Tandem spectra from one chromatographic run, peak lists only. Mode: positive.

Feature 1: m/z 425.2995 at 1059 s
| m/z | rel. int. |
|---|---|
| 105.069 | 148 |
| 121.105 | 74 |
| 130.060 | 75 |
| 255.211 | 75 |
| 296.200 | 74 |
| 301.154 | 67 |
| 301.225 | 105 |
| 311.238 | 67 |
| 329.245 | 999 |
| 330.241 | 105 |
| 339.175 | 76 |
| 356.971 | 62 |
| 378.118 | 61 |
| 389.264 | 69 |
| 395.144 | 94 |
| 407.143 | 63 |
| 409.272 | 88 |
| 423.210 | 66 |

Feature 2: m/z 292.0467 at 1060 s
| m/z | rel. int. |
|---|---|
| 91.050 | 23 |
| 95.042 | 20 |
| 105.056 | 29 |
| 115.056 | 75 |
| 116.058 | 21 |
| 130.063 | 43 |
| 140.057 | 21 |
| 146.069 | 21 |
| 147.024 | 23 |
| 245.048 | 56 |
| 246.049 | 36 |
| 259.031 | 23 |
| 260.078 | 18 |
| 261.995 | 18 |
| 275.006 | 25 |
| 276.016 | 62 |
| 277.033 | 42 |
| 292.047 | 999 |

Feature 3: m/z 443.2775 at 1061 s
| m/z | rel. int. |
|---|---|
| 105.069 | 98 |
| 107.084 | 31 |
| 117.069 | 26 |
| 121.097 | 26 |
| 143.086 | 24 |
| 271.150 | 37 |
| 298.116 | 27 |
| 317.263 | 25 |
| 327.229 | 70 |
| 328.238 | 112 |
| 329.235 | 26 |
| 346.250 | 55 |
| 377.159 | 25 |
| 424.292 | 27 |
| 425.269 | 86 |
| 426.114 | 26 |
| 441.209 | 42 |
| 443.281 | 999 |

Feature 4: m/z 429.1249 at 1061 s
| m/z | rel. int. |
|---|---|
| 105.039 | 46 |
| 130.064 | 462 |
| 131.067 | 45 |
| 143.116 | 55 |
| 156.068 | 49 |
| 157.076 | 229 |
| 272.073 | 100 |
| 300.097 | 347 |
| 301.103 | 102 |
| 369.153 | 298 |
| 370.171 | 93 |
| 409.279 | 81 |
| 410.279 | 55 |
| 411.110 | 55 |
| 412.297 | 44 |
| 427.289 | 107 |
| 427.433 | 43 |
| 429.125 | 999 |

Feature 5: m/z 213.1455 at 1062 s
| m/z | rel. int. |
|---|---|
| 91.050 | 55 |
| 94.061 | 117 |
| 95.059 | 104 |
| 96.070 | 84 |
| 98.057 | 15 |
| 100.035 | 14 |
| 104.047 | 29 |
| 107.058 | 192 |
| 114.089 | 17 |
| 115.049 | 107 |
| 116.056 | 21 |
| 121.075 | 728 |
| 122.084 | 999 |
| 123.086 | 85 |
| 128.060 | 14 |
| 138.130 | 13 |
| 169.078 | 14 |
| 183.154 | 12 |

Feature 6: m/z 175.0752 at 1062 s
| m/z | rel. int. |
|---|---|
| 99.063 | 999 |
| 100.074 | 480 |
| 101.041 | 392 |
| 109.029 | 382 |
| 116.050 | 78 |

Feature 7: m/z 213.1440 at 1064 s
| m/z | rel. int. |
|---|---|
| 91.051 | 27 |
| 94.063 | 113 |
| 95.057 | 92 |
| 96.065 | 57 |
| 103.049 | 15 |
| 104.051 | 48 |
| 107.058 | 198 |
| 115.052 | 74 |
| 116.064 | 13 |
| 120.066 | 42 |
| 121.075 | 885 |
| 122.083 | 999 |
| 123.088 | 88 |
| 133.079 | 19 |
| 135.092 | 36 |
| 136.095 | 14 |
| 140.045 | 14 |
| 213.146 | 42 |

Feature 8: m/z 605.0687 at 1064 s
| m/z | rel. int. |
|---|---|
| 272.303 | 66 |
| 292.053 | 135 |
| 302.082 | 59 |
| 311.127 | 50 |
| 313.059 | 58 |
| 313.173 | 58 |
| 314.027 | 999 |
| 315.047 | 160 |
| 316.030 | 172 |
| 317.199 | 84 |
| 330.105 | 52 |
| 332.030 | 77 |
| 351.201 | 55 |
| 355.052 | 284 |
| 397.212 | 50 |
| 415.240 | 54 |
| 463.988 | 58 |
| 553.284 | 50 |

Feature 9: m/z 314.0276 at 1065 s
| m/z | rel. int. |
|---|---|
| 91.050 | 274 |
| 95.005 | 264 |
| 105.070 | 414 |
| 109.029 | 269 |
| 115.060 | 274 |
| 207.137 | 248 |
| 256.001 | 280 |
| 268.160 | 269 |
| 272.072 | 569 |
| 277.180 | 378 |
| 281.128 | 310 |
| 282.280 | 285 |
| 285.060 | 342 |
| 285.210 | 274 |
| 294.297 | 259 |
| 295.201 | 409 |
| 298.109 | 274 |
| 300.068 | 999 |

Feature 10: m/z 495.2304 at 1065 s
| m/z | rel. int. |
|---|---|
| 105.025 | 174 |
| 130.038 | 173 |
| 283.064 | 148 |
| 292.062 | 114 |
| 293.158 | 123 |
| 295.057 | 129 |
| 301.249 | 186 |
| 323.091 | 229 |
| 332.157 | 121 |
| 335.102 | 102 |
| 338.100 | 104 |
| 339.100 | 100 |
| 344.238 | 133 |
| 360.126 | 106 |
| 383.285 | 133 |
| 439.076 | 110 |
| 493.218 | 108 |
| 495.234 | 999 |

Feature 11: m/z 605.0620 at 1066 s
| m/z | rel. int. |
|---|---|
| 144.080 | 114 |
| 275.160 | 274 |
| 276.031 | 112 |
| 292.050 | 148 |
| 314.028 | 999 |
| 315.049 | 138 |
| 316.030 | 157 |
| 317.161 | 122 |
| 325.134 | 110 |
| 332.034 | 112 |
| 335.220 | 138 |
| 353.086 | 117 |
| 355.057 | 339 |
| 415.237 | 193 |
| 571.305 | 279 |
| 603.127 | 126 |
| 603.252 | 133 |
| 603.425 | 109 |

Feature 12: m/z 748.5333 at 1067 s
| m/z | rel. int. |
|---|---|
| 351.213 | 257 |
| 365.268 | 213 |
| 373.203 | 195 |
| 379.184 | 177 |
| 380.097 | 201 |
| 390.030 | 254 |
| 397.127 | 195 |
| 398.121 | 192 |
| 425.077 | 198 |
| 455.122 | 201 |
| 456.149 | 210 |
| 457.146 | 189 |
| 495.230 | 310 |
| 731.508 | 771 |
| 732.519 | 639 |
| 733.512 | 275 |
| 746.251 | 260 |
| 748.527 | 999 |

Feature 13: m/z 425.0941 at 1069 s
| m/z | rel. int. |
|---|---|
| 107.086 | 33 |
| 109.099 | 42 |
| 311.236 | 120 |
| 321.101 | 39 |
| 323.086 | 68 |
| 324.082 | 33 |
| 325.094 | 49 |
| 329.247 | 692 |
| 330.248 | 187 |
| 336.099 | 37 |
| 347.116 | 81 |
| 349.098 | 75 |
| 351.106 | 35 |
| 365.130 | 340 |
| 366.131 | 97 |
| 389.260 | 37 |
| 397.252 | 32 |
| 425.096 | 999 |

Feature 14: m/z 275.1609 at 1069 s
| m/z | rel. int. |
|---|---|
| 91.046 | 365 |
| 92.053 | 254 |
| 95.085 | 587 |
| 96.046 | 333 |
| 103.054 | 404 |
| 111.112 | 278 |
| 124.040 | 365 |
| 128.062 | 357 |
| 131.066 | 278 |
| 149.127 | 420 |
| 154.069 | 444 |
| 155.048 | 389 |
| 161.960 | 444 |
| 197.113 | 396 |
| 259.060 | 380 |
| 261.168 | 293 |
| 273.142 | 404 |
| 275.159 | 999 |

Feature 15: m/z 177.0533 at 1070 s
| m/z | rel. int. |
|---|---|
| 93.101 | 154 |
| 96.060 | 263 |
| 104.039 | 381 |
| 107.055 | 654 |
| 113.023 | 390 |
| 116.054 | 381 |
| 117.056 | 463 |
| 120.123 | 345 |
| 121.076 | 981 |
| 122.074 | 345 |
| 123.092 | 999 |
| 133.081 | 354 |
| 149.018 | 436 |

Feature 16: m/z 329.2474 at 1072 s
| m/z | rel. int. |
|---|---|
| 91.054 | 232 |
| 107.087 | 999 |
| 110.068 | 317 |
| 117.062 | 274 |
| 119.094 | 356 |
| 143.110 | 227 |
| 145.104 | 300 |
| 255.210 | 296 |
| 256.093 | 519 |
| 270.118 | 283 |
| 272.090 | 232 |
| 272.854 | 240 |
| 282.074 | 291 |
| 283.234 | 506 |
| 285.126 | 223 |
| 293.213 | 240 |
| 311.229 | 566 |
| 327.127 | 369 |

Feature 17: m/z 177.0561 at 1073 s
| m/z | rel. int. |
|---|---|
| 91.048 | 166 |
| 94.071 | 300 |
| 96.063 | 246 |
| 102.045 | 280 |
| 107.071 | 47 |
| 115.058 | 293 |
| 121.023 | 286 |
| 122.082 | 653 |
| 123.092 | 999 |
| 132.999 | 173 |
| 145.080 | 253 |
| 149.027 | 440 |
| 156.054 | 53 |

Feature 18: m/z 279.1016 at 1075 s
| m/z | rel. int. |
|---|---|
| 99.943 | 53 |
| 102.001 | 90 |
| 103.056 | 119 |
| 107.057 | 61 |
| 117.055 | 67 |
| 123.090 | 64 |
| 209.110 | 92 |
| 252.113 | 61 |
| 258.081 | 109 |
| 259.078 | 398 |
| 259.217 | 71 |
| 259.826 | 37 |
| 260.085 | 90 |
| 260.181 | 42 |
| 263.117 | 47 |
| 263.202 | 66 |
| 277.095 | 999 |
| 279.105 | 148 |

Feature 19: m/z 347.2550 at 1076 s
| m/z | rel. int. |
|---|---|
| 103.049 | 678 |
| 105.076 | 642 |
| 107.079 | 737 |
| 110.019 | 571 |
| 118.062 | 559 |
| 123.040 | 606 |
| 145.068 | 535 |
| 284.146 | 535 |
| 297.123 | 571 |
| 311.208 | 618 |
| 313.215 | 559 |
| 318.128 | 606 |
| 320.172 | 666 |
| 328.085 | 999 |
| 329.241 | 571 |
| 331.181 | 678 |
| 345.098 | 821 |
| 345.189 | 714 |

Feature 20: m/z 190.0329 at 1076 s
| m/z | rel. int. |
|---|---|
| 91.054 | 234 |
| 92.055 | 288 |
| 95.997 | 711 |
| 100.995 | 315 |
| 102.045 | 360 |
| 102.986 | 126 |
| 103.056 | 315 |
| 104.073 | 252 |
| 119.044 | 999 |
| 120.004 | 270 |
| 130.062 | 216 |
| 145.115 | 387 |
| 146.037 | 315 |

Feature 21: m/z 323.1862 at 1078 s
| m/z | rel. int. |
|---|---|
| 105.068 | 137 |
| 107.046 | 50 |
| 115.056 | 56 |
| 121.064 | 36 |
| 122.020 | 37 |
| 257.219 | 42 |
| 266.182 | 37 |
| 276.140 | 116 |
| 277.003 | 85 |
| 277.133 | 48 |
| 279.192 | 105 |
| 287.201 | 268 |
| 288.203 | 52 |
| 295.202 | 44 |
| 305.211 | 999 |
| 306.210 | 237 |
| 307.113 | 79 |
| 307.221 | 62 |

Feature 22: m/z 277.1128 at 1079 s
| m/z | rel. int. |
|---|---|
| 91.053 | 474 |
| 96.046 | 291 |
| 99.078 | 251 |
| 102.041 | 485 |
| 103.052 | 354 |
| 104.046 | 200 |
| 106.078 | 245 |
| 107.071 | 508 |
| 121.098 | 166 |
| 130.078 | 337 |
| 132.055 | 194 |
| 146.030 | 280 |
| 189.059 | 217 |
| 244.069 | 217 |
| 258.167 | 205 |
| 259.088 | 999 |
| 264.259 | 114 |
| 275.130 | 302 |

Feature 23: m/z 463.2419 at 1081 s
| m/z | rel. int. |
|---|---|
| 109.061 | 52 |
| 117.063 | 94 |
| 130.061 | 77 |
| 194.060 | 49 |
| 272.109 | 85 |
| 273.088 | 66 |
| 283.091 | 49 |
| 284.132 | 69 |
| 285.170 | 56 |
| 303.119 | 68 |
| 316.188 | 56 |
| 327.224 | 55 |
| 328.098 | 61 |
| 362.168 | 65 |
| 430.242 | 53 |
| 446.271 | 69 |
| 461.289 | 151 |
| 463.245 | 999 |

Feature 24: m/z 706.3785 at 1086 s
| m/z | rel. int. |
|---|---|
| 101.057 | 627 |
| 272.159 | 430 |
| 272.289 | 956 |
| 279.018 | 401 |
| 324.048 | 416 |
| 345.156 | 437 |
| 347.226 | 569 |
| 365.250 | 875 |
| 366.121 | 598 |
| 375.174 | 430 |
| 386.155 | 627 |
| 395.137 | 423 |
| 429.243 | 474 |
| 437.345 | 525 |
| 465.245 | 445 |
| 623.300 | 430 |
| 704.279 | 970 |
| 704.408 | 999 |

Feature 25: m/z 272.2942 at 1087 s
| m/z | rel. int. |
|---|---|
| 102.080 | 17 |
| 115.049 | 32 |
| 120.044 | 17 |
| 123.116 | 17 |
| 128.057 | 13 |
| 130.060 | 15 |
| 154.067 | 23 |
| 155.171 | 12 |
| 171.028 | 16 |
| 193.057 | 18 |
| 203.944 | 15 |
| 254.264 | 17 |
| 255.286 | 15 |
| 256.042 | 13 |
| 264.020 | 14 |
| 269.917 | 13 |
| 270.061 | 14 |
| 272.295 | 999 |

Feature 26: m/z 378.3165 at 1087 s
| m/z | rel. int. |
|---|---|
| 104.067 | 24 |
| 105.063 | 33 |
| 109.100 | 21 |
| 130.047 | 21 |
| 134.098 | 16 |
| 280.087 | 25 |
| 282.992 | 22 |
| 286.181 | 24 |
| 287.139 | 21 |
| 296.208 | 19 |
| 321.200 | 16 |
| 325.201 | 24 |
| 360.218 | 21 |
| 361.222 | 22 |
| 363.154 | 16 |
| 364.299 | 28 |
| 376.163 | 30 |
| 378.314 | 999 |

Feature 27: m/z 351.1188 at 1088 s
| m/z | rel. int. |
|---|---|
| 95.040 | 262 |
| 105.067 | 562 |
| 117.069 | 267 |
| 122.077 | 371 |
| 145.093 | 273 |
| 256.119 | 295 |
| 261.112 | 398 |
| 264.077 | 289 |
| 289.109 | 999 |
| 299.205 | 300 |
| 303.115 | 753 |
| 304.115 | 388 |
| 317.209 | 316 |
| 318.193 | 278 |
| 334.142 | 415 |
| 335.197 | 633 |
| 335.309 | 311 |
| 349.145 | 841 |

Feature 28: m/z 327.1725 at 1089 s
| m/z | rel. int. |
|---|---|
| 94.024 | 94 |
| 95.072 | 92 |
| 107.110 | 105 |
| 108.048 | 668 |
| 115.051 | 226 |
| 116.044 | 199 |
| 122.072 | 152 |
| 139.053 | 107 |
| 256.050 | 181 |
| 281.160 | 999 |
| 282.161 | 374 |
| 283.062 | 105 |
| 283.174 | 102 |
| 302.080 | 94 |
| 309.262 | 166 |
| 310.122 | 147 |
| 311.052 | 162 |
| 313.078 | 113 |

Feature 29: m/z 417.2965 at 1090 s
| m/z | rel. int. |
|---|---|
| 105.073 | 447 |
| 113.112 | 131 |
| 121.064 | 137 |
| 301.050 | 122 |
| 302.104 | 178 |
| 330.089 | 120 |
| 345.265 | 122 |
| 353.134 | 131 |
| 363.271 | 380 |
| 364.275 | 196 |
| 381.276 | 999 |
| 382.283 | 383 |
| 383.136 | 116 |
| 383.230 | 142 |
| 400.165 | 109 |
| 401.095 | 127 |
| 403.066 | 116 |
| 415.125 | 150 |

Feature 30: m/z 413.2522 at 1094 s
| m/z | rel. int. |
|---|---|
| 101.998 | 110 |
| 105.066 | 104 |
| 115.049 | 76 |
| 121.087 | 76 |
| 125.074 | 69 |
| 133.053 | 69 |
| 259.167 | 69 |
| 277.176 | 526 |
| 278.121 | 77 |
| 353.141 | 76 |
| 359.250 | 82 |
| 365.228 | 112 |
| 367.062 | 230 |
| 380.145 | 73 |
| 393.187 | 105 |
| 395.239 | 999 |
| 396.242 | 363 |
| 397.131 | 97 |

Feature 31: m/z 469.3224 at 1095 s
| m/z | rel. int. |
|---|---|
| 97.060 | 164 |
| 98.093 | 361 |
| 107.078 | 228 |
| 253.096 | 164 |
| 271.203 | 222 |
| 279.150 | 164 |
| 295.198 | 172 |
| 343.271 | 164 |
| 357.226 | 200 |
| 376.269 | 166 |
| 409.309 | 447 |
| 411.284 | 319 |
| 433.301 | 328 |
| 451.323 | 999 |
| 452.323 | 416 |
| 453.228 | 180 |
| 453.307 | 258 |
| 467.262 | 305 |

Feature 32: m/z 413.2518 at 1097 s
| m/z | rel. int. |
|---|---|
| 105.068 | 166 |
| 107.080 | 125 |
| 111.039 | 54 |
| 119.079 | 107 |
| 120.046 | 62 |
| 147.115 | 58 |
| 277.178 | 327 |
| 278.170 | 73 |
| 283.153 | 60 |
| 295.177 | 63 |
| 311.242 | 60 |
| 323.178 | 59 |
| 341.249 | 68 |
| 347.222 | 196 |
| 367.048 | 74 |
| 395.245 | 999 |
| 396.243 | 368 |
| 411.293 | 87 |

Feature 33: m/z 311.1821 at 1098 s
| m/z | rel. int. |
|---|---|
| 105.028 | 114 |
| 105.072 | 83 |
| 107.049 | 126 |
| 111.057 | 143 |
| 115.056 | 98 |
| 140.046 | 79 |
| 209.108 | 89 |
| 251.081 | 84 |
| 266.129 | 999 |
| 267.132 | 218 |
| 268.265 | 86 |
| 278.139 | 119 |
| 284.140 | 92 |
| 292.127 | 81 |
| 293.182 | 249 |
| 295.055 | 668 |
| 298.055 | 80 |
| 309.077 | 99 |

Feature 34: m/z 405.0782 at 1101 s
| m/z | rel. int. |
|---|---|
| 91.051 | 477 |
| 123.115 | 271 |
| 128.983 | 261 |
| 274.120 | 323 |
| 275.078 | 271 |
| 286.118 | 287 |
| 289.118 | 271 |
| 289.214 | 261 |
| 327.062 | 266 |
| 345.074 | 312 |
| 351.231 | 379 |
| 358.186 | 512 |
| 369.240 | 835 |
| 370.274 | 323 |
| 375.189 | 374 |
| 387.274 | 999 |
| 403.114 | 307 |
| 403.226 | 855 |

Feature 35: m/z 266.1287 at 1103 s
| m/z | rel. int. |
|---|---|
| 70.921 | 500 |
| 91.954 | 140 |
| 93.064 | 640 |
| 96.019 | 999 |
| 98.064 | 593 |
| 102.989 | 250 |
| 104.050 | 640 |
| 105.072 | 796 |
| 107.084 | 765 |
| 113.019 | 328 |
| 115.052 | 671 |
| 119.014 | 468 |
| 119.081 | 343 |
| 196.099 | 749 |
| 263.776 | 172 |
| 266.126 | 656 |

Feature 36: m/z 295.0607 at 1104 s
| m/z | rel. int. |
|---|---|
| 91.053 | 500 |
| 94.070 | 384 |
| 105.062 | 338 |
| 126.033 | 346 |
| 131.041 | 284 |
| 137.107 | 369 |
| 149.055 | 261 |
| 164.081 | 284 |
| 224.075 | 261 |
| 264.180 | 269 |
| 269.114 | 300 |
| 276.155 | 415 |
| 279.084 | 692 |
| 279.197 | 261 |
| 280.058 | 415 |
| 281.030 | 315 |
| 293.140 | 300 |
| 295.061 | 999 |

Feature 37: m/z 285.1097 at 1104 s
| m/z | rel. int. |
|---|---|
| 91.048 | 153 |
| 95.051 | 193 |
| 103.046 | 162 |
| 107.075 | 180 |
| 121.096 | 162 |
| 122.105 | 210 |
| 130.061 | 175 |
| 131.064 | 162 |
| 139.058 | 166 |
| 165.071 | 162 |
| 253.085 | 180 |
| 254.004 | 210 |
| 265.193 | 263 |
| 267.123 | 210 |
| 269.105 | 188 |
| 270.086 | 999 |
| 283.084 | 587 |
| 283.247 | 175 |

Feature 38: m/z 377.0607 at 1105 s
| m/z | rel. int. |
|---|---|
| 93.065 | 61 |
| 98.090 | 164 |
| 115.048 | 94 |
| 159.025 | 55 |
| 226.024 | 72 |
| 274.036 | 999 |
| 275.037 | 178 |
| 302.031 | 99 |
| 325.212 | 109 |
| 327.117 | 79 |
| 336.036 | 51 |
| 346.174 | 52 |
| 358.238 | 59 |
| 359.209 | 95 |
| 375.140 | 90 |
| 375.233 | 127 |
| 375.323 | 121 |
| 377.066 | 121 |

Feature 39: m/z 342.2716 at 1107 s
| m/z | rel. int. |
|---|---|
| 98.980 | 999 |
| 105.027 | 96 |
| 117.056 | 61 |
| 125.090 | 66 |
| 127.054 | 55 |
| 267.171 | 71 |
| 269.181 | 117 |
| 296.233 | 171 |
| 297.150 | 62 |
| 299.152 | 68 |
| 300.061 | 57 |
| 309.216 | 55 |
| 310.088 | 90 |
| 324.181 | 55 |
| 327.003 | 68 |
| 328.090 | 83 |
| 340.122 | 82 |
| 342.268 | 222 |

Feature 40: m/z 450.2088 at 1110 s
| m/z | rel. int. |
|---|---|
| 105.069 | 483 |
| 110.056 | 999 |
| 125.083 | 556 |
| 250.107 | 604 |
| 265.162 | 685 |
| 268.098 | 621 |
| 269.107 | 629 |
| 293.093 | 943 |
| 311.231 | 580 |
| 322.091 | 524 |
| 401.201 | 572 |
| 404.180 | 588 |
| 415.198 | 629 |
| 418.162 | 524 |
| 423.147 | 483 |
| 431.290 | 540 |
| 433.258 | 943 |
| 448.363 | 685 |

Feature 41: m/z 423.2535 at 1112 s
| m/z | rel. int. |
|---|---|
| 103.050 | 90 |
| 107.083 | 79 |
| 121.061 | 274 |
| 133.098 | 80 |
| 134.067 | 54 |
| 136.071 | 56 |
| 155.064 | 80 |
| 269.200 | 58 |
| 277.215 | 58 |
| 288.073 | 206 |
| 303.196 | 422 |
| 304.200 | 107 |
| 315.188 | 65 |
| 317.062 | 58 |
| 386.219 | 77 |
| 387.298 | 64 |
| 421.142 | 93 |
| 423.251 | 999 |

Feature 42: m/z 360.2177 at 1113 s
| m/z | rel. int. |
|---|---|
| 91.049 | 105 |
| 108.049 | 140 |
| 269.185 | 72 |
| 278.211 | 321 |
| 279.225 | 95 |
| 294.311 | 52 |
| 296.225 | 999 |
| 297.229 | 133 |
| 297.371 | 66 |
| 298.215 | 76 |
| 311.121 | 54 |
| 323.193 | 55 |
| 325.206 | 63 |
| 341.070 | 57 |
| 342.210 | 161 |
| 343.223 | 119 |
| 358.236 | 74 |
| 360.219 | 92 |

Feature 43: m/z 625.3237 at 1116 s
| m/z | rel. int. |
|---|---|
| 119.078 | 98 |
| 272.303 | 176 |
| 288.150 | 95 |
| 299.107 | 107 |
| 333.119 | 107 |
| 347.123 | 130 |
| 390.122 | 120 |
| 393.205 | 93 |
| 396.161 | 116 |
| 413.258 | 139 |
| 416.250 | 121 |
| 437.122 | 107 |
| 479.082 | 97 |
| 501.212 | 111 |
| 531.100 | 114 |
| 537.098 | 100 |
| 623.377 | 290 |
| 625.323 | 999 |

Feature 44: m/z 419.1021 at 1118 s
| m/z | rel. int. |
|---|---|
| 290.069 | 74 |
| 302.096 | 89 |
| 316.084 | 111 |
| 317.087 | 120 |
| 318.094 | 64 |
| 329.093 | 185 |
| 330.099 | 95 |
| 343.109 | 882 |
| 344.109 | 121 |
| 345.114 | 228 |
| 346.122 | 80 |
| 349.065 | 63 |
| 357.122 | 416 |
| 358.128 | 570 |
| 359.122 | 200 |
| 360.149 | 65 |
| 391.113 | 999 |
| 392.112 | 264 |

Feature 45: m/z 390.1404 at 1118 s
| m/z | rel. int. |
|---|---|
| 103.054 | 999 |
| 130.065 | 717 |
| 154.047 | 320 |
| 277.054 | 678 |
| 292.013 | 364 |
| 293.015 | 459 |
| 303.052 | 478 |
| 330.140 | 396 |
| 342.245 | 333 |
| 343.081 | 333 |
| 349.078 | 333 |
| 355.157 | 327 |
| 357.160 | 578 |
| 371.272 | 377 |
| 372.454 | 333 |
| 375.123 | 747 |
| 388.082 | 471 |
| 388.288 | 754 |

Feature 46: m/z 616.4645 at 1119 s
| m/z | rel. int. |
|---|---|
| 117.086 | 604 |
| 270.136 | 237 |
| 291.222 | 470 |
| 339.062 | 233 |
| 354.157 | 284 |
| 359.191 | 399 |
| 360.210 | 241 |
| 367.266 | 257 |
| 391.138 | 217 |
| 393.296 | 229 |
| 407.276 | 375 |
| 488.160 | 257 |
| 579.293 | 225 |
| 596.044 | 229 |
| 598.262 | 237 |
| 599.416 | 490 |
| 614.275 | 466 |
| 616.467 | 999 |

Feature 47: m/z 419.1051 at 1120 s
| m/z | rel. int. |
|---|---|
| 290.085 | 59 |
| 315.102 | 60 |
| 316.079 | 116 |
| 317.099 | 154 |
| 318.098 | 66 |
| 329.089 | 300 |
| 330.098 | 127 |
| 343.110 | 973 |
| 344.113 | 294 |
| 345.118 | 257 |
| 349.065 | 55 |
| 357.121 | 501 |
| 358.130 | 999 |
| 359.137 | 268 |
| 391.111 | 932 |
| 392.113 | 278 |
| 393.109 | 101 |
| 419.110 | 901 |

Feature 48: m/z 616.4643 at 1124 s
| m/z | rel. int. |
|---|---|
| 117.085 | 311 |
| 291.226 | 158 |
| 309.226 | 254 |
| 310.232 | 160 |
| 351.254 | 133 |
| 353.407 | 145 |
| 361.060 | 131 |
| 367.276 | 131 |
| 371.318 | 301 |
| 387.288 | 139 |
| 390.136 | 180 |
| 425.334 | 141 |
| 447.308 | 139 |
| 461.223 | 135 |
| 599.434 | 696 |
| 600.436 | 440 |
| 614.210 | 195 |
| 616.459 | 999 |

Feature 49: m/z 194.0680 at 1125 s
| m/z | rel. int. |
|---|---|
| 91.048 | 342 |
| 92.053 | 182 |
| 97.014 | 281 |
| 106.058 | 235 |
| 109.011 | 634 |
| 110.006 | 232 |
| 118.062 | 585 |
| 119.054 | 239 |
| 121.123 | 201 |
| 122.012 | 311 |
| 123.026 | 885 |
| 124.025 | 308 |
| 135.016 | 350 |
| 136.021 | 216 |
| 147.080 | 194 |
| 148.016 | 410 |
| 150.039 | 999 |
| 194.068 | 353 |

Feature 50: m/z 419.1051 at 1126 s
| m/z | rel. int. |
|---|---|
| 154.061 | 83 |
| 270.090 | 96 |
| 302.090 | 152 |
| 316.074 | 124 |
| 317.084 | 86 |
| 328.104 | 79 |
| 329.092 | 102 |
| 343.112 | 968 |
| 344.107 | 129 |
| 345.131 | 130 |
| 349.077 | 87 |
| 357.125 | 474 |
| 358.128 | 900 |
| 359.132 | 225 |
| 385.242 | 100 |
| 391.111 | 999 |
| 392.118 | 93 |
| 419.108 | 619 |

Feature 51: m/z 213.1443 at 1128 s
| m/z | rel. int. |
|---|---|
| 91.050 | 211 |
| 94.060 | 113 |
| 95.059 | 319 |
| 97.065 | 119 |
| 98.057 | 214 |
| 108.089 | 116 |
| 109.062 | 148 |
| 115.055 | 999 |
| 116.057 | 353 |
| 120.062 | 159 |
| 121.074 | 316 |
| 123.095 | 133 |
| 127.050 | 125 |
| 128.061 | 333 |
| 130.083 | 139 |
| 144.077 | 235 |
| 149.121 | 139 |
| 168.061 | 133 |

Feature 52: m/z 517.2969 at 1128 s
| m/z | rel. int. |
|---|---|
| 105.068 | 90 |
| 122.069 | 57 |
| 182.101 | 56 |
| 269.086 | 55 |
| 286.063 | 72 |
| 288.082 | 198 |
| 297.150 | 88 |
| 300.097 | 146 |
| 344.144 | 89 |
| 370.128 | 79 |
| 374.079 | 63 |
| 399.215 | 65 |
| 469.188 | 57 |
| 471.259 | 67 |
| 484.170 | 56 |
| 498.211 | 70 |
| 515.354 | 138 |
| 517.289 | 999 |

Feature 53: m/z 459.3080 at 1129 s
| m/z | rel. int. |
|---|---|
| 269.079 | 475 |
| 276.094 | 409 |
| 303.146 | 475 |
| 314.146 | 830 |
| 344.133 | 445 |
| 381.254 | 608 |
| 395.289 | 566 |
| 397.308 | 439 |
| 405.295 | 445 |
| 406.288 | 505 |
| 413.309 | 529 |
| 414.315 | 547 |
| 423.298 | 662 |
| 425.297 | 638 |
| 439.288 | 415 |
| 441.310 | 999 |
| 444.183 | 445 |
| 457.304 | 632 |

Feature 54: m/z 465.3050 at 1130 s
| m/z | rel. int. |
|---|---|
| 105.065 | 208 |
| 111.117 | 119 |
| 141.064 | 114 |
| 155.095 | 109 |
| 198.094 | 114 |
| 257.076 | 119 |
| 284.154 | 116 |
| 289.045 | 116 |
| 305.046 | 109 |
| 309.110 | 109 |
| 317.087 | 206 |
| 340.287 | 128 |
| 355.254 | 999 |
| 356.259 | 348 |
| 386.087 | 133 |
| 405.254 | 109 |
| 411.282 | 165 |
| 412.414 | 111 |

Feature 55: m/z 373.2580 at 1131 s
| m/z | rel. int. |
|---|---|
| 97.036 | 162 |
| 98.999 | 164 |
| 100.074 | 212 |
| 141.051 | 129 |
| 268.266 | 999 |
| 269.268 | 164 |
| 273.108 | 131 |
| 295.116 | 177 |
| 306.184 | 139 |
| 309.132 | 131 |
| 311.099 | 129 |
| 314.122 | 129 |
| 337.248 | 157 |
| 339.205 | 223 |
| 355.254 | 617 |
| 357.153 | 162 |
| 371.319 | 473 |
| 373.257 | 154 |

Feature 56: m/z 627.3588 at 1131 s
| m/z | rel. int. |
|---|---|
| 97.026 | 26 |
| 109.038 | 19 |
| 127.044 | 18 |
| 145.049 | 26 |
| 303.260 | 27 |
| 314.295 | 28 |
| 326.067 | 18 |
| 341.170 | 23 |
| 355.247 | 506 |
| 356.252 | 88 |
| 372.919 | 17 |
| 373.093 | 17 |
| 373.259 | 999 |
| 374.261 | 171 |
| 375.270 | 20 |
| 429.284 | 41 |
| 430.295 | 20 |
| 625.424 | 19 |

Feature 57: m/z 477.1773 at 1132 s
| m/z | rel. int. |
|---|---|
| 121.085 | 253 |
| 269.078 | 258 |
| 309.102 | 295 |
| 313.217 | 493 |
| 316.170 | 272 |
| 318.045 | 253 |
| 327.240 | 285 |
| 333.066 | 262 |
| 379.283 | 474 |
| 395.283 | 571 |
| 396.303 | 999 |
| 412.320 | 396 |
| 413.308 | 424 |
| 423.293 | 465 |
| 441.298 | 944 |
| 442.291 | 345 |
| 459.303 | 599 |
| 475.315 | 262 |

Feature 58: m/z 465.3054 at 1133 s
| m/z | rel. int. |
|---|---|
| 97.024 | 56 |
| 105.064 | 68 |
| 107.047 | 68 |
| 109.028 | 114 |
| 109.103 | 62 |
| 269.120 | 43 |
| 285.233 | 90 |
| 291.175 | 53 |
| 294.161 | 48 |
| 300.070 | 43 |
| 355.248 | 999 |
| 356.250 | 232 |
| 373.262 | 369 |
| 429.283 | 66 |
| 433.189 | 57 |
| 445.316 | 45 |
| 450.146 | 46 |
| 465.310 | 53 |

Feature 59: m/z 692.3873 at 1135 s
| m/z | rel. int. |
|---|---|
| 91.052 | 55 |
| 105.070 | 41 |
| 109.042 | 22 |
| 117.070 | 49 |
| 131.083 | 50 |
| 259.204 | 27 |
| 277.222 | 20 |
| 314.313 | 24 |
| 333.244 | 25 |
| 367.232 | 46 |
| 385.233 | 55 |
| 386.237 | 20 |
| 403.248 | 310 |
| 404.253 | 79 |
| 421.257 | 999 |
| 422.260 | 338 |
| 423.257 | 31 |
| 495.284 | 22 |

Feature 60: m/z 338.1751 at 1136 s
| m/z | rel. int. |
|---|---|
| 95.057 | 53 |
| 105.034 | 52 |
| 105.089 | 45 |
| 118.087 | 50 |
| 125.008 | 55 |
| 129.066 | 55 |
| 251.127 | 41 |
| 258.106 | 40 |
| 276.136 | 54 |
| 280.221 | 43 |
| 296.122 | 50 |
| 305.097 | 49 |
| 306.292 | 45 |
| 307.097 | 45 |
| 308.090 | 41 |
| 310.061 | 42 |
| 336.250 | 55 |
| 338.172 | 999 |

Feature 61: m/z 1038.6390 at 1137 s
| m/z | rel. int. |
|---|---|
| 300.171 | 75 |
| 326.211 | 53 |
| 341.223 | 77 |
| 357.199 | 71 |
| 383.255 | 56 |
| 409.272 | 54 |
| 425.259 | 127 |
| 442.284 | 119 |
| 452.287 | 58 |
| 454.257 | 54 |
| 469.351 | 97 |
| 470.288 | 141 |
| 538.332 | 56 |
| 569.362 | 56 |
| 640.374 | 99 |
| 649.354 | 180 |
| 697.333 | 67 |
| 1038.631 | 999 |

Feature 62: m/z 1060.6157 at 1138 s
| m/z | rel. int. |
|---|---|
| 280.142 | 57 |
| 373.254 | 34 |
| 388.277 | 34 |
| 398.130 | 33 |
| 409.200 | 40 |
| 423.187 | 39 |
| 435.093 | 41 |
| 509.201 | 30 |
| 514.322 | 32 |
| 603.215 | 30 |
| 649.326 | 178 |
| 650.370 | 28 |
| 661.337 | 62 |
| 677.389 | 43 |
| 697.313 | 30 |
| 698.394 | 30 |
| 1016.604 | 29 |
| 1060.616 | 999 |

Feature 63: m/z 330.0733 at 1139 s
| m/z | rel. int. |
|---|---|
| 116.051 | 51 |
| 117.061 | 48 |
| 119.077 | 30 |
| 129.046 | 26 |
| 144.050 | 23 |
| 187.110 | 19 |
| 256.071 | 41 |
| 257.077 | 45 |
| 262.110 | 18 |
| 284.078 | 36 |
| 285.163 | 26 |
| 288.131 | 19 |
| 300.056 | 56 |
| 301.090 | 20 |
| 312.275 | 33 |
| 315.298 | 22 |
| 328.069 | 75 |
| 330.077 | 999 |

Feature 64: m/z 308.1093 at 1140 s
| m/z | rel. int. |
|---|---|
| 102.039 | 50 |
| 105.068 | 64 |
| 111.037 | 37 |
| 141.065 | 43 |
| 191.110 | 42 |
| 232.083 | 40 |
| 259.004 | 39 |
| 264.048 | 99 |
| 265.057 | 96 |
| 265.178 | 51 |
| 266.206 | 40 |
| 273.126 | 59 |
| 277.182 | 51 |
| 289.165 | 51 |
| 291.137 | 57 |
| 292.212 | 48 |
| 293.055 | 999 |
| 294.048 | 138 |

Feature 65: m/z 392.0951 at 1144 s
| m/z | rel. int. |
|---|---|
| 115.052 | 282 |
| 260.085 | 133 |
| 270.065 | 180 |
| 271.060 | 156 |
| 272.063 | 316 |
| 288.091 | 156 |
| 290.079 | 616 |
| 316.093 | 144 |
| 317.094 | 185 |
| 318.120 | 176 |
| 330.106 | 216 |
| 331.118 | 325 |
| 332.117 | 345 |
| 348.102 | 192 |
| 364.102 | 999 |
| 365.102 | 438 |
| 374.238 | 239 |
| 375.236 | 144 |

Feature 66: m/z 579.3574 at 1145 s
| m/z | rel. int. |
|---|---|
| 91.050 | 159 |
| 105.068 | 999 |
| 106.072 | 95 |
| 120.111 | 87 |
| 135.116 | 95 |
| 204.091 | 79 |
| 269.162 | 109 |
| 270.148 | 101 |
| 295.106 | 103 |
| 308.120 | 83 |
| 309.189 | 111 |
| 310.995 | 107 |
| 311.246 | 84 |
| 321.232 | 135 |
| 335.048 | 89 |
| 374.069 | 119 |
| 577.208 | 128 |
| 577.323 | 105 |

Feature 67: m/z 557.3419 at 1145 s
| m/z | rel. int. |
|---|---|
| 103.053 | 241 |
| 105.070 | 999 |
| 107.073 | 123 |
| 120.093 | 118 |
| 134.088 | 123 |
| 269.156 | 234 |
| 283.134 | 156 |
| 295.204 | 248 |
| 296.162 | 128 |
| 313.163 | 128 |
| 316.124 | 149 |
| 382.174 | 146 |
| 385.300 | 144 |
| 402.029 | 118 |
| 413.217 | 125 |
| 428.118 | 123 |
| 441.255 | 149 |
| 555.342 | 168 |

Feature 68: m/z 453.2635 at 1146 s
| m/z | rel. int. |
|---|---|
| 105.062 | 43 |
| 107.080 | 48 |
| 119.074 | 38 |
| 131.080 | 36 |
| 258.048 | 27 |
| 278.079 | 25 |
| 291.119 | 23 |
| 301.089 | 46 |
| 315.049 | 27 |
| 333.012 | 26 |
| 365.214 | 159 |
| 378.081 | 26 |
| 392.159 | 26 |
| 411.240 | 36 |
| 436.283 | 27 |
| 451.092 | 26 |
| 451.286 | 70 |
| 453.260 | 999 |

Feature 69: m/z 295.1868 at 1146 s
| m/z | rel. int. |
|---|---|
| 91.046 | 226 |
| 93.062 | 235 |
| 106.070 | 267 |
| 107.048 | 184 |
| 114.038 | 221 |
| 118.094 | 175 |
| 132.050 | 258 |
| 134.065 | 143 |
| 145.102 | 216 |
| 149.024 | 203 |
| 260.173 | 193 |
| 277.245 | 212 |
| 279.109 | 999 |
| 280.136 | 203 |
| 282.119 | 166 |
| 293.100 | 138 |
| 293.194 | 193 |
| 295.186 | 493 |

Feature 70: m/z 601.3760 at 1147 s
| m/z | rel. int. |
|---|---|
| 105.070 | 999 |
| 131.078 | 708 |
| 269.150 | 375 |
| 274.100 | 375 |
| 288.151 | 402 |
| 300.193 | 486 |
| 301.160 | 402 |
| 313.169 | 416 |
| 333.224 | 444 |
| 471.190 | 395 |
| 536.162 | 395 |
| 554.411 | 465 |
| 559.107 | 700 |
| 560.131 | 430 |
| 565.321 | 389 |
| 572.118 | 389 |
| 584.165 | 458 |
| 598.310 | 395 |

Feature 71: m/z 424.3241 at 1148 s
| m/z | rel. int. |
|---|---|
| 105.076 | 317 |
| 115.077 | 294 |
| 118.066 | 287 |
| 130.061 | 222 |
| 280.142 | 496 |
| 303.229 | 261 |
| 308.136 | 558 |
| 345.869 | 242 |
| 355.256 | 519 |
| 356.267 | 242 |
| 371.281 | 258 |
| 373.276 | 810 |
| 391.120 | 225 |
| 391.273 | 721 |
| 395.058 | 235 |
| 396.275 | 271 |
| 407.289 | 999 |
| 422.254 | 356 |

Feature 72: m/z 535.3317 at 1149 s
| m/z | rel. int. |
|---|---|
| 91.054 | 57 |
| 104.109 | 72 |
| 105.070 | 999 |
| 106.072 | 146 |
| 129.067 | 62 |
| 160.097 | 60 |
| 194.995 | 62 |
| 313.170 | 103 |
| 360.089 | 64 |
| 366.034 | 61 |
| 367.197 | 57 |
| 376.093 | 59 |
| 387.166 | 92 |
| 425.195 | 66 |
| 448.195 | 58 |
| 489.228 | 74 |
| 517.286 | 70 |
| 533.271 | 333 |

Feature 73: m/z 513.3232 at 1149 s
| m/z | rel. int. |
|---|---|
| 98.979 | 111 |
| 103.051 | 129 |
| 105.069 | 999 |
| 133.082 | 95 |
| 269.150 | 174 |
| 315.255 | 117 |
| 316.121 | 93 |
| 323.219 | 86 |
| 327.196 | 97 |
| 339.291 | 731 |
| 340.298 | 157 |
| 355.178 | 93 |
| 356.102 | 90 |
| 357.138 | 88 |
| 367.204 | 110 |
| 430.175 | 88 |
| 432.184 | 134 |
| 480.191 | 98 |

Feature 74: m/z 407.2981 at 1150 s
| m/z | rel. int. |
|---|---|
| 95.080 | 939 |
| 105.070 | 819 |
| 267.985 | 470 |
| 276.145 | 546 |
| 303.248 | 461 |
| 318.091 | 495 |
| 335.232 | 495 |
| 349.170 | 538 |
| 355.251 | 990 |
| 357.261 | 521 |
| 359.163 | 538 |
| 371.245 | 692 |
| 372.262 | 734 |
| 373.265 | 999 |
| 375.245 | 675 |
| 388.179 | 563 |
| 391.289 | 512 |
| 405.210 | 777 |

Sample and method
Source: Bacteria (unidentified marine isolate)
Mass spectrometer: micrOTOF-Q II
Extract: ethyl acetate
Insecticidal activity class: C
Medium: A1 liquid medium
Method: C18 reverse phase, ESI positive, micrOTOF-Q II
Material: bacterial culture extract
Project: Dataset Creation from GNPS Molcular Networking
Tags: Marine, Bacteria
